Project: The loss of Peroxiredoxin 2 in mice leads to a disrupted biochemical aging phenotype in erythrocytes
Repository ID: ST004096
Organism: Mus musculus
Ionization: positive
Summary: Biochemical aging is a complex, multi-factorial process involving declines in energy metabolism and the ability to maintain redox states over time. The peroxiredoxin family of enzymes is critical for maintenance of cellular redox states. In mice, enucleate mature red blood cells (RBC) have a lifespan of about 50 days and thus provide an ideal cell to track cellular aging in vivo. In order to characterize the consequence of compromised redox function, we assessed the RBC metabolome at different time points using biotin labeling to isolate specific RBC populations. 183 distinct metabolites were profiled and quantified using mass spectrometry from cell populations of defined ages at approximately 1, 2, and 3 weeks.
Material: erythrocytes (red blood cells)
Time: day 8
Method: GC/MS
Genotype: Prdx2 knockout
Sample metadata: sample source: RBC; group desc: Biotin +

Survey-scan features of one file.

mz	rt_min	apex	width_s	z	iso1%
56.0	7.32	6.3e4	1	-	-
58.0	7.32	6.2e4	1	-	-
270.2	7.33	6.2e4	1	-	-
281.2	7.34	8.8e4	3	-	-
96.3	7.35	6.4e4	2	-	-
146.4	7.36	8.9e4	4	-	-
132.8	7.37	7.4e4	3	-	-
120.1	7.37	6.7e4	2	-	-
188.2	7.38	6.2e4	2	-	-
59.1	7.38	6.1e4	4	-	-
149.1	7.38	8.0e4	4	-	-
244.2	7.39	7.7e4	1	-	-
191.2	7.39	9.1e4	1	-	-
66.1	7.39	6.6e4	3	-	-
53.1	7.40	5.8e4	2	-	-
72.4	7.40	1.4e5	2	-	-
169.3	7.40	6.7e4	2	-	-
68.5	7.40	6.6e4	2	-	-
56.1	7.41	1.8e5	1	-	-
96.1	7.41	1.2e5	1	-	-
70.0	7.41	9.6e4	1	-	-
55.2	7.41	9.3e4	1	-	-
82.1	7.41	8.0e4	1	-	-
125.0	7.41	1.9e5	1	-	-
97.1	7.41	8.3e4	1	-	-
110.3	7.41	7.3e4	1	-	-
76.0	7.43	1.0e5	3	-	-
146.2	7.43	7.2e4	3	-	-
188.2	7.43	6.4e4	3	-	-
192.1	7.43	7.1e4	2	-	-
206.4	7.44	1.3e5	3	-	-
221.1	7.49	6.0e4	1	-	-
145.2	7.50	6.6e4	2	-	-
206.1	7.50	7.5e4	2	-	-
146.5	7.51	1.1e5	1	-	-
66.1	7.51	6.5e4	2	-	-
72.1	7.52	9.9e4	3	-	-
191.0	7.52	6.4e4	6	-	-
133.1	7.53	8.5e4	3	-	-
72.5	7.54	1.7e5	2	-	-
209.1	7.55	8.7e4	9	1	22
146.4	7.56	7.0e4	5	-	-
74.2	7.56	6.9e4	5	-	-
120.1	7.56	5.9e4	1	-	-
206.6	7.56	6.4e4	3	-	-
192.1	7.57	7.3e4	3	-	-
146.0	7.58	5.8e4	1	-	-
281.0	7.58	1.1e5	4	-	-
72.2	7.59	1.3e5	1	-	-
191.1	7.60	7.1e4	4	-	-
96.4	7.60	7.1e4	1	-	-
299.2	7.61	6.1e4	1	-	-
190.8	7.62	6.6e4	3	-	-
77.4	7.63	6.5e4	1	-	-
131.0	7.63	6.1e4	2	-	-
96.1	7.63	7.4e4	3	-	-
209.1	7.64	7.2e4	3	-	-
146.2	7.66	1.7e5	1	-	-
188.2	7.66	9.9e4	1	-	-
133.0	7.66	7.4e4	2	-	-
229.2	7.66	5.8e4	1	-	-
230.2	7.67	7.7e4	1	-	-
72.2	7.67	1.2e5	6	-	-
206.6	7.68	9.9e4	2	-	-
69.3	7.68	6.1e4	1	-	-
163.0	7.69	1.3e5	2	1	21
146.6	7.70	1.7e5	2	-	-
209.1	7.70	7.9e4	3	-	-
283.3	7.70	6.1e4	2	-	-
133.1	7.71	1.0e5	1	-	-
96.1	7.72	8.0e4	2	-	-
70.2	7.74	7.7e4	2	-	-
72.2	7.74	2.5e5	2	-	-
58.1	7.74	6.3e4	2	-	-
71.1	7.75	2.1e5	2	-	-
327.1	7.75	6.3e4	1	-	-
283.1	7.75	7.6e4	1	-	-
282.1	7.75	6.2e4	2	-	-
59.1	7.75	5.7e4	1	-	-
209.2	7.76	9.3e4	1	-	-
280.7	7.76	7.0e4	2	-	-
148.2	7.76	1.1e5	16	-	-
96.1	7.76	6.0e4	4	-	-
145.2	7.77	8.9e4	1	-	-
206.5	7.78	1.8e5	1	-	-
148.1	7.81	1.1e5	2	-	-
151.1	7.81	1.1e5	2	-	-
146.3	7.81	1.2e5	3	-	-
149.1	7.81	8.1e4	3	-	-
150.0	7.81	6.1e4	1	-	-
76.1	7.82	9.5e4	3	-	-
84.1	7.82	5.8e4	2	-	-
89.2	7.82	1.1e5	2	-	-
134.2	7.82	8.0e4	2	-	-
65.1	7.83	2.7e5	1	-	-
55.1	7.83	2.1e5	1	-	-
79.1	7.83	1.6e5	1	-	-
56.2	7.83	1.5e5	2	-	-
106.0	7.83	1.1e5	1	-	-
283.1	7.83	1.0e5	1	1	21
58.2	7.83	7.7e4	2	-	-
265.1	7.83	7.1e4	2	-	-
59.1	7.83	6.7e4	2	-	-
168.0	7.83	6.3e4	1	-	-
116.1	7.83	6.3e4	2	-	-
115.3	7.83	6.0e4	2	-	-
282.1	7.83	2.2e5	1	-	-
104.1	7.83	1.9e5	1	-	-
189.3	7.83	1.7e5	1	-	-
117.1	7.83	1.5e5	1	-	-
119.2	7.83	1.4e5	1	-	-
103.2	7.83	1.4e5	1	-	-
221.3	7.83	1.3e5	1	1	18
69.1	7.83	1.2e5	3	-	-
285.1	7.83	9.5e4	1	-	-
95.8	7.83	8.8e4	1	-	-
145.4	7.83	7.8e4	3	-	-
120.2	7.83	7.7e4	2	-	-
70.3	7.83	6.9e4	2	-	-
64.3	7.83	6.3e4	1	-	-
88.6	7.83	7.4e4	1	-	-
96.1	7.83	7.1e4	2	-	-
51.2	7.83	7.0e4	2	-	-
145.8	7.83	6.8e4	3	-	-
146.6	7.85	1.1e5	3	-	-
170.2	7.86	1.2e5	1	-	-
75.4	7.86	7.1e4	2	-	-
206.0	7.87	7.2e4	1	-	-
189.2	7.87	8.6e4	2	-	-
96.2	7.87	6.0e4	3	-	-
232.7	7.88	1.4e5	1	-	-
245.1	7.88	1.1e5	1	-	-
233.3	7.88	2.0e5	1	-	-
131.1	7.88	9.5e4	2	-	-
191.3	7.88	9.1e4	2	-	-
55.1	7.88	8.3e4	1	-	-
59.2	7.88	7.4e4	3	-	-
101.1	7.88	7.4e4	1	-	-
265.1	7.88	7.0e4	2	-	-
75.0	7.88	2.6e5	2	-	-
133.1	7.88	1.6e5	1	-	-
190.3	7.88	7.0e4	1	-	-
193.2	7.88	5.8e4	2	-	-
209.4	7.91	7.8e4	2	-	-
206.5	7.94	9.5e4	2	-	-
188.3	7.95	6.5e4	4	1	24
146.5	7.96	8.6e4	3	-	-
143.1	7.96	6.7e4	1	-	-
144.2	7.96	5.8e4	1	-	-
191.0	7.97	6.2e4	3	-	-
145.8	8.00	7.6e4	1	-	-
66.0	8.05	6.8e4	1	-	-
194.2	8.07	2.7e5	2	-	-
191.1	8.07	1.0e5	2	-	-
59.1	8.07	1.0e5	2	-	-
146.0	8.07	9.8e4	2	-	-
131.1	8.07	7.4e4	2	-	-
298.4	8.07	7.2e4	1	-	-
133.3	8.07	6.8e4	2	-	-
122.2	8.07	6.0e4	1	-	-
70.0	8.07	6.0e4	2	-	-
272.2	8.07	6.0e4	1	-	-
117.0	8.07	5.9e4	1	-	-
180.1	8.07	1.9e5	1	1	9
208.1	8.07	1.9e5	2	-	-
193.2	8.07	1.7e5	2	-	-
103.0	8.07	1.6e5	1	-	-
133.1	8.07	1.5e5	2	1	18
76.1	8.07	1.3e5	1	-	-
271.3	8.07	1.2e5	1	-	-
178.1	8.07	9.4e4	1	-	-
104.1	8.07	9.3e4	1	-	-
58.1	8.07	7.6e4	2	-	-
190.4	8.07	7.4e4	1	-	-
135.1	8.07	6.4e4	2	-	-
71.2	8.07	6.3e4	3	-	-
100.1	8.07	6.1e4	2	-	-
91.2	8.08	6.6e4	1	-	-
63.1	8.08	5.8e4	1	-	-
71.6	8.08	8.9e4	1	-	-
205.6	8.10	8.6e4	6	-	-
218.2	8.12	1.7e5	1	1	19
231.7	8.12	1.4e5	1	-	-
100.1	8.12	1.0e5	1	-	-
188.3	8.12	8.9e4	1	-	-
117.0	8.12	6.9e4	1	-	-
220.2	8.12	6.4e4	1	-	-
202.2	8.12	9.8e4	1	1	15
187.9	8.12	6.2e4	2	-	-
131.0	8.12	6.2e4	1	-	-
230.4	8.14	1.1e5	1	-	-
154.9	8.14	2.4e5	2	-	-
121.6	8.14	1.1e5	1	-	-
193.0	8.14	6.4e4	2	-	-
146.2	8.15	1.3e5	2	-	-
133.1	8.15	1.3e5	2	1	14
59.1	8.15	1.3e5	2	-	-
229.3	8.15	8.1e4	2	-	-
131.1	8.15	7.4e4	1	-	-
232.3	8.15	6.1e4	2	-	-
